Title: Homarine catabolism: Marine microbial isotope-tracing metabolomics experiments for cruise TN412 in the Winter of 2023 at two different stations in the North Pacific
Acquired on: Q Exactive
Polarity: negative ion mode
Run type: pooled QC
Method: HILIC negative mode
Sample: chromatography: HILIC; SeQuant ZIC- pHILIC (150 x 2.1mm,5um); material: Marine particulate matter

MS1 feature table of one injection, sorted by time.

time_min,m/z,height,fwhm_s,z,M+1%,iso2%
13.94,86.024,4.3e5,80,-,-,-
13.94,165.019,4.1e5,10,-,-,-
13.94,94.029,1.8e5,43,-,-,-
13.94,79.029,1.6e5,24,-,-,-
13.94,205.073,1.2e5,19,-,-,-
13.94,146.054,1.1e5,19,-,-,-
13.94,154.061,9.4e4,19,-,-,-
13.94,72.992,9.3e4,66,-,-,-
13.94,71.013,8.5e4,61,-,-,-
13.94,119.048,7.2e4,28,-,-,-
13.94,162.030,7.1e4,35,-,-,-
13.94,116.034,7.0e4,25,-,-,-
13.94,164.065,6.8e4,24,-,-,-
13.94,131.043,5.9e4,36,-,-,-
13.94,192.089,5.4e4,10,-,-,-
13.94,178.073,5.4e4,20,-,-,-
13.94,164.057,5.1e4,11,-,-,-
13.94,240.089,4.9e4,19,-,-,-
13.95,103.003,1.8e5,10,-,-,-
13.97,179.056,2.5e5,11,-,-,-
13.97,115.003,7.2e4,17,-,-,-
13.97,146.046,6.0e4,12,-,-,-
13.98,214.082,1.0e5,7,-,-,-
14.01,76.987,5.3e5,6,-,-,-
14.01,172.976,1.5e5,127,-,-,-
14.01,73.016,1.3e5,51,-,-,-
14.01,84.044,8.6e4,59,-,-,-
14.01,66.017,8.2e4,17,-,-,-
14.01,112.051,6.1e4,40,-,-,-
14.01,190.062,6.0e4,43,-,-,-
14.01,234.099,5.9e4,8,-,-,-
14.01,134.017,4.7e4,10,-,-,-
14.03,121.040,3.5e5,37,-,-,-
14.03,67.029,2.8e5,39,-,-,-
14.03,200.057,1.0e5,7,-,-,-
14.03,141.030,8.2e4,21,-,-,-
14.03,85.040,7.3e4,29,-,-,-
14.03,97.003,7.2e4,44,-,-,-
14.03,64.005,5.8e4,19,-,-,-
14.03,226.073,5.3e4,8,-,-,-
14.03,218.068,5.1e4,21,-,-,-
14.03,203.057,5.1e4,60,-,-,-
14.03,197.083,5.1e4,32,-,-,-
14.03,223.074,5.1e4,24,-,-,-
14.03,131.060,5.0e4,15,-,-,-
14.04,138.066,3.5e5,39,-,-,-
14.04,160.051,2.9e5,29,-,-,-
14.04,96.056,2.7e5,23,-,-,-
14.04,146.035,2.1e5,39,-,-,-
14.04,161.082,2.1e5,21,-,-,-
14.04,133.059,1.6e5,18,-,-,-
14.04,98.035,1.6e5,21,-,-,-
14.04,140.046,1.6e5,23,-,-,-
14.04,120.019,1.5e5,39,-,-,-
14.04,225.089,1.4e5,55,-,-,-
14.04,107.037,1.3e5,15,-,-,-
14.04,94.004,1.3e5,33,-,-,-
14.04,135.030,1.3e5,25,-,-,-
14.04,203.093,1.3e5,27,-,-,-
14.04,196.062,1.2e5,15,-,-,-
14.04,193.073,1.1e5,36,-,-,-
14.04,241.084,9.0e4,8,-,-,-
14.04,147.056,8.5e4,22,-,-,-
14.04,148.062,8.4e4,8,-,-,-
14.04,180.077,8.2e4,8,-,-,-
14.04,237.089,8.2e4,17,-,-,-
14.04,255.100,8.1e4,5,-,-,-
14.04,115.014,7.7e4,7,-,-,-
14.04,149.082,6.9e4,24,-,-,-
14.04,160.070,6.0e4,16,-,-,-
14.04,118.004,5.7e4,6,-,-,-
14.04,170.072,4.9e4,9,-,-,-
14.04,144.019,4.7e4,34,-,-,-
14.04,181.073,4.7e4,8,-,-,-
14.06,107.024,5.4e5,23,-,-,-
14.06,124.051,5.3e5,23,-,-,-
14.06,108.019,4.9e5,23,-,-,-
14.06,111.055,4.3e5,73,-,-,-
14.06,162.067,4.2e5,28,-,-,-
14.06,177.078,3.5e5,22,-,-,-
14.06,98.024,3.4e5,36,-,-,-
14.06,144.056,3.3e5,64,-,-,-
14.06,97.040,3.2e5,39,-,-,-
14.06,116.024,3.0e5,59,-,-,-
14.06,125.035,3.0e5,21,-,-,-
14.06,133.040,2.5e5,24,-,-,-
14.06,137.035,2.3e5,23,-,-,-
14.06,119.024,2.3e5,43,-,-,-
14.06,108.056,2.2e5,24,-,-,-
14.06,135.055,2.2e5,24,-,-,-
14.06,111.019,2.2e5,29,-,-,-
14.06,152.046,2.0e5,21,-,-,-
14.06,201.078,1.8e5,23,-,-,-
14.06,160.062,1.8e5,24,-,-,-
14.06,164.046,1.7e5,39,-,-,-
14.06,166.061,1.7e5,18,-,-,-
14.06,114.019,1.7e5,23,-,-,-
14.06,174.067,1.6e5,16,-,-,-
14.06,113.035,1.6e5,68,-,-,-
14.06,138.030,1.5e5,29,-,-,-
14.06,165.077,1.4e5,22,-,-,-
14.06,96.008,1.4e5,8,-,-,-
14.06,115.029,1.3e5,8,-,-,-
14.06,210.078,1.3e5,53,-,-,-
14.06,137.046,1.2e5,6,-,-,-
14.06,158.046,1.2e5,40,-,-,-
14.06,178.062,1.2e5,19,-,-,-
14.06,127.050,1.2e5,23,-,-,-
14.06,94.040,1.2e5,40,-,-,-
14.06,164.082,1.1e5,39,-,-,-
14.06,213.089,1.1e5,7,-,-,-
14.06,158.072,1.0e5,24,-,-,-
14.06,176.082,9.8e4,8,-,-,-
14.06,159.030,9.7e4,9,-,-,-
14.06,151.050,9.5e4,22,-,-,-
14.06,112.039,9.2e4,30,-,-,-
14.06,119.035,7.8e4,22,-,-,-
14.06,176.046,7.3e4,40,-,-,-
14.06,167.057,6.3e4,16,-,-,-
14.06,168.041,5.2e4,19,-,-,-
14.06,181.051,4.7e4,7,-,-,-
14.07,110.035,5.5e5,38,-,-,-
14.07,93.008,4.6e5,36,-,-,-
14.07,161.046,2.4e5,29,-,-,-
14.07,84.019,2.0e5,22,-,-,-
14.07,174.078,1.7e5,8,-,-,-
14.07,119.060,1.7e5,24,-,-,-
14.07,117.020,1.5e5,8,-,-,-
14.07,191.093,1.5e5,22,-,-,-
14.07,142.040,1.4e5,13,-,-,-
14.07,185.083,1.3e5,10,-,-,-
14.07,188.057,1.1e5,23,-,-,-
14.07,169.051,1.1e5,22,-,-,-
14.07,204.089,1.1e5,48,-,-,-
14.07,188.094,1.1e5,19,-,-,-
14.07,191.057,1.0e5,27,-,-,-
14.07,199.062,8.8e4,8,-,-,-
14.07,72.008,8.7e4,25,-,-,-
14.07,256.947,8.5e4,57,-,-,-
14.07,242.105,8.2e4,18,-,-,-
14.07,211.073,8.2e4,10,-,-,-
14.07,230.105,8.0e4,26,-,-,-
14.07,149.035,7.8e4,25,-,-,-
14.07,188.954,7.3e4,60,-,-,-
14.07,94.963,7.3e4,12,-,-,-
14.07,207.088,7.1e4,19,-,-,-
14.07,176.057,7.0e4,54,-,-,-
14.07,182.047,6.9e4,33,-,-,-
14.07,229.084,6.5e4,34,-,-,-
14.07,218.104,6.2e4,21,-,-,-
14.07,165.041,6.0e4,17,-,-,-
14.07,195.067,5.8e4,5,-,-,-
14.07,115.050,5.8e4,31,-,-,-
14.07,217.073,5.7e4,53,-,-,-
14.07,168.077,5.7e4,22,-,-,-
14.07,155.045,5.3e4,21,-,-,-
14.07,230.068,5.2e4,4,-,-,-
14.07,148.070,4.9e4,7,-,-,-
14.07,189.041,4.8e4,16,-,-,-
14.07,103.029,4.8e4,36,-,-,-
14.07,96.032,4.7e4,17,-,-,-
14.09,272.924,7.4e4,41,-,-,-
14.09,176.065,5.7e4,12,-,-,-
14.09,201.089,5.7e4,47,-,-,-
14.09,220.084,5.0e4,12,-,-,-
14.14,134.981,1.4e5,121,-,-,-
14.14,135.944,1.3e5,101,-,-,-
14.15,61.017,4.3e5,17,-,-,-
14.15,206.952,1.2e5,79,-,-,-
14.18,126.030,7.2e4,52,-,-,-
14.18,112.998,5.6e4,84,-,-,-
14.20,76.987,4.1e5,6,-,-,-
14.20,111.019,2.1e5,4,-,-,-
14.20,117.019,1.3e5,5,-,-,-
14.23,76.969,2.0e5,50,-,-,-
14.25,121.028,7.4e4,21,-,-,-
14.25,191.975,5.6e4,115,-,-,-
14.26,238.949,9.9e4,46,-,-,-
14.26,214.933,8.3e4,54,-,-,-
14.26,274.909,5.2e4,25,-,-,-
14.26,173.977,4.8e4,70,-,-,-
14.28,116.927,1.4e5,57,-,-,-
14.28,214.080,1.2e5,50,-,-,-
14.28,245.914,6.0e4,42,-,-,-
14.29,113.035,1.6e5,23,-,-,-
14.29,98.035,1.6e5,5,-,-,-
14.29,94.004,1.2e5,22,-,-,-
14.29,102.055,5.9e4,46,-,-,-
14.29,129.030,5.9e4,84,-,-,-
14.29,99.055,5.8e4,7,-,-,-
14.29,123.030,5.6e4,6,-,-,-
14.29,147.055,5.1e4,9,-,-,-
14.31,76.987,4.4e5,6,-,-,-
14.31,132.983,4.4e5,132,-,-,-
14.31,61.017,2.8e5,16,-,-,-
14.31,190.974,1.4e5,62,-,-,-
14.31,96.008,1.3e5,6,-,-,-
14.31,160.062,1.3e5,23,-,-,-
14.31,191.057,1.2e5,8,-,-,-
14.31,225.089,1.2e5,13,-,-,-
14.31,205.073,1.0e5,4,-,-,-
14.31,137.046,9.3e4,6,-,-,-
14.31,241.012,6.5e4,7,-,-,-
14.31,123.066,6.2e4,4,-,-,-
14.31,222.929,5.9e4,12,-,-,-
14.31,322.919,5.0e4,82,-,-,-
14.32,211.912,5.7e4,22,-,-,-
14.32,150.959,5.5e4,68,-,-,-
14.34,122.966,8.5e4,7,-,-,-
14.34,338.896,4.8e4,15,-,-,-
14.37,61.036,7.5e4,19,-,-,-
14.40,186.078,3.4e5,37,-,-,-
14.40,160.051,2.3e5,35,-,-,-
14.40,133.040,2.2e5,20,-,-,-
14.40,94.029,1.9e5,17,-,-,-
14.40,210.078,1.6e5,5,-,-,-
14.40,178.062,1.2e5,5,-,-,-
14.40,117.019,1.2e5,4,-,-,-
14.40,155.035,1.1e5,33,-,-,-
14.40,154.061,7.7e4,21,-,-,-
14.40,132.039,7.1e4,16,-,-,-
14.40,162.030,7.1e4,38,-,-,-
14.40,118.004,7.1e4,6,-,-,-
14.40,241.084,6.4e4,33,-,-,-
14.40,164.065,6.1e4,37,-,-,-
14.40,124.014,5.8e4,16,-,-,-
14.40,201.089,5.7e4,8,-,-,-
14.40,226.073,5.4e4,19,-,-,-
14.40,224.094,5.1e4,36,-,-,-
14.40,135.038,4.8e4,19,-,-,-
14.42,185.083,1.3e5,5,-,-,-
14.42,147.030,1.0e5,33,-,-,-
14.42,147.055,6.6e4,5,-,-,-
14.42,141.020,5.1e4,23,-,-,-
14.42,203.929,5.0e4,8,-,-,-
14.42,212.017,4.8e4,7,-,-,-
14.43,75.993,3.2e5,217,-,-,-
14.43,112.998,5.7e4,27,-,-,-
14.43,157.011,5.1e4,19,-,-,-
14.45,119.035,7.6e4,31,-,-,-
14.45,223.074,4.7e4,12,-,-,-
14.48,65.997,4.2e5,17,-,-,-
14.48,121.040,3.4e5,37,-,-,-
14.48,115.075,1.8e5,33,-,-,-
14.48,146.035,1.8e5,12,-,-,-
14.48,84.019,1.7e5,22,-,-,-
14.48,117.020,1.2e5,6,-,-,-
14.48,115.050,5.9e4,8,-,-,-
14.48,137.071,5.9e4,30,-,-,-
14.48,85.003,4.9e4,22,-,-,-
14.48,208.949,4.9e4,6,-,-,-
14.49,149.046,2.8e5,15,-,-,-
14.49,164.082,1.1e5,41,-,-,-
14.51,92.032,1.1e5,33,-,-,-
14.51,121.059,6.8e4,37,-,-,-
14.51,176.046,6.5e4,21,-,-,-
14.51,116.939,6.1e4,15,-,-,-
14.51,218.105,4.7e4,29,-,-,-
14.52,95.024,4.4e5,22,-,-,-
14.52,135.019,8.3e4,16,-,-,-
14.52,174.041,7.0e4,8,-,-,-
14.52,239.105,5.8e4,38,-,-,-
14.52,69.016,5.2e4,8,-,-,-
14.52,172.070,4.9e4,33,-,-,-
14.54,133.984,1.3e5,127,-,-,-
14.54,168.041,4.7e4,6,-,-,-
14.57,134.071,1.8e5,17,-,-,-
14.57,150.030,1.3e5,18,-,-,-
14.57,203.093,9.7e4,41,-,-,-
14.57,117.019,7.5e4,4,-,-,-
14.57,187.073,6.0e4,34,-,-,-
14.57,141.066,5.9e4,13,-,-,-
14.59,124.051,4.4e5,25,-,-,-
14.59,193.073,1.0e5,38,-,-,-
14.59,158.054,7.4e4,26,-,-,-
14.59,180.077,6.7e4,29,-,-,-
14.59,149.082,6.0e4,23,-,-,-
14.59,119.043,5.2e4,18,-,-,-
14.60,61.001,2.4e5,4,-,-,-
14.60,87.019,5.0e4,81,-,-,-
14.60,149.962,4.6e4,25,-,-,-
14.62,117.019,7.1e4,4,-,-,-
14.62,257.116,4.9e4,10,-,-,-
14.63,76.990,3.8e5,50,-,-,-
14.63,129.091,7.5e4,57,-,-,-
14.65,148.961,3.1e5,128,-,-,-
14.65,192.972,7.6e4,104,-,-,-
14.66,338.896,5.3e4,13,-,-,-
14.68,76.987,4.6e5,3,-,-,-
14.68,280.906,7.3e4,14,-,-,-
14.68,172.051,7.2e4,39,-,-,-
14.68,197.083,6.2e4,12,-,-,-
14.68,237.124,5.3e4,10,-,-,-
14.69,144.056,2.7e5,35,-,-,-
14.69,140.046,1.3e5,16,-,-,-
14.69,61.027,9.5e4,30,-,-,-
14.69,100.003,6.6e4,14,-,-,-
14.71,100.984,2.1e5,30,-,-,-
14.71,216.089,1.5e5,35,-,-,-
14.71,165.077,1.3e5,35,-,-,-
14.71,190.062,6.5e4,30,-,-,-
14.71,153.030,5.9e4,31,-,-,-
14.71,167.057,5.1e4,44,-,-,-
14.71,217.073,5.1e4,31,-,-,-
14.71,152.082,4.7e4,18,-,-,-
14.72,115.075,2.1e5,24,-,-,-
14.72,174.067,1.3e5,29,-,-,-
14.72,135.067,1.2e5,16,-,-,-
14.72,158.046,1.1e5,39,-,-,-
14.72,132.019,1.0e5,16,-,-,-
14.72,143.035,8.9e4,29,-,-,-
14.72,123.038,5.0e4,28,-,-,-
14.72,160.070,4.7e4,19,-,-,-
14.74,79.029,1.4e5,17,-,-,-
14.74,117.020,1.2e5,12,-,-,-
14.74,96.019,4.9e4,30,-,-,-
14.77,95.024,5.5e5,8,-,-,-
14.77,104.024,1.5e5,30,-,-,-
14.77,80.011,9.6e4,26,-,-,-
14.77,122.966,9.2e4,11,-,-,-
14.77,97.003,8.8e4,30,-,-,-
14.77,115.050,6.7e4,15,-,-,-
14.77,232.084,5.8e4,17,-,-,-
14.77,124.014,4.9e4,11,-,-,-
14.79,138.066,2.7e5,19,-,-,-
14.79,137.035,2.0e5,16,-,-,-
14.79,135.944,1.7e5,43,-,-,-
14.79,84.027,1.0e5,35,-,-,-
14.79,63.999,7.7e4,51,-,-,-
14.79,203.057,6.5e4,19,-,-,-
14.79,168.981,6.2e4,8,-,-,-
14.79,182.056,4.6e4,10,-,-,-
14.80,190.073,1.6e5,35,-,-,-
14.80,110.043,1.5e5,16,-,-,-
14.80,100.003,4.9e4,8,-,-,-
14.80,265.910,4.8e4,6,-,-,-
14.82,119.060,1.5e5,35,-,-,-
14.82,131.043,7.2e4,17,-,-,-
14.83,205.073,8.9e4,34,-,-,-
14.83,103.029,5.9e4,26,-,-,-
14.85,96.969,2.4e5,66,-,-,-
14.85,94.963,5.4e4,16,-,-,-
14.86,66.017,7.4e4,14,-,-,-
14.89,201.078,1.6e5,34,-,-,-
14.89,176.932,1.3e5,4,-,-,-
14.89,95.060,9.0e4,6,-,-,-
14.89,72.008,7.7e4,40,-,-,-
14.91,108.019,4.6e5,18,-,-,-
14.91,149.046,2.9e5,19,-,-,-
14.91,189.078,2.9e5,34,-,-,-
14.91,161.046,2.4e5,21,-,-,-
14.91,133.040,2.4e5,17,-,-,-
14.91,96.056,2.3e5,35,-,-,-
14.91,146.035,2.3e5,17,-,-,-
14.91,187.062,2.1e5,35,-,-,-
14.91,108.056,1.9e5,35,-,-,-
14.91,117.020,1.5e5,5,-,-,-
14.91,123.019,1.5e5,34,-,-,-
14.91,200.986,1.4e5,6,-,-,-
14.91,156.056,1.3e5,15,-,-,-
14.91,61.036,8.7e4,11,-,-,-
14.91,93.045,8.5e4,11,-,-,-
14.91,255.100,5.8e4,10,-,-,-
14.91,132.039,5.4e4,17,-,-,-
14.92,61.002,2.0e5,8,-,-,-
14.92,120.019,1.7e5,18,-,-,-
14.92,138.030,1.4e5,6,-,-,-
14.96,137.940,2.5e5,5,-,-,-
14.97,86.024,5.5e5,20,-,-,-
14.99,61.115,3.4e5,6,-,-,-
15.00,174.937,5.0e5,20,-,-,-
15.00,226.869,3.7e5,13,-,-,-
15.02,138.937,5.5e5,22,-,-,-
15.05,218.905,4.3e5,10,-,-,-
15.05,61.001,4.0e5,6,-,-,-
15.05,218.894,3.5e5,26,-,-,-
15.08,100.959,4.2e5,18,-,-,-
15.08,137.035,3.4e5,5,-,-,-
15.09,96.870,5.5e5,17,-,-,-
15.09,81.952,5.0e5,13,-,-,-
15.09,97.047,3.8e5,18,-,-,-
15.11,157.015,4.1e5,57,-,-,-
15.12,160.051,3.9e5,24,-,-,-
15.14,96.712,5.4e5,7,-,-,-
15.14,89.013,5.2e5,31,-,-,-
15.15,183.067,2.0e5,15,-,-,-
15.17,189.078,5.1e5,10,-,-,-
15.17,93.033,4.8e5,14,-,-,-
15.17,96.888,2.3e5,5,-,-,-
15.18,137.940,4.8e5,18,-,-,-
15.18,120.019,2.9e5,14,-,-,-
15.18,218.905,1.9e5,10,-,-,-
15.21,158.007,2.3e5,76,-,-,-
15.21,217.897,2.2e5,12,-,-,-
15.23,97.029,2.4e5,8,-,-,-
15.26,96.712,4.0e5,7,-,-,-
15.28,97.040,5.2e5,62,-,-,-
15.28,164.046,2.8e5,18,-,-,-
15.28,139.050,2.1e5,16,-,-,-
15.28,79.029,2.1e5,20,-,-,-
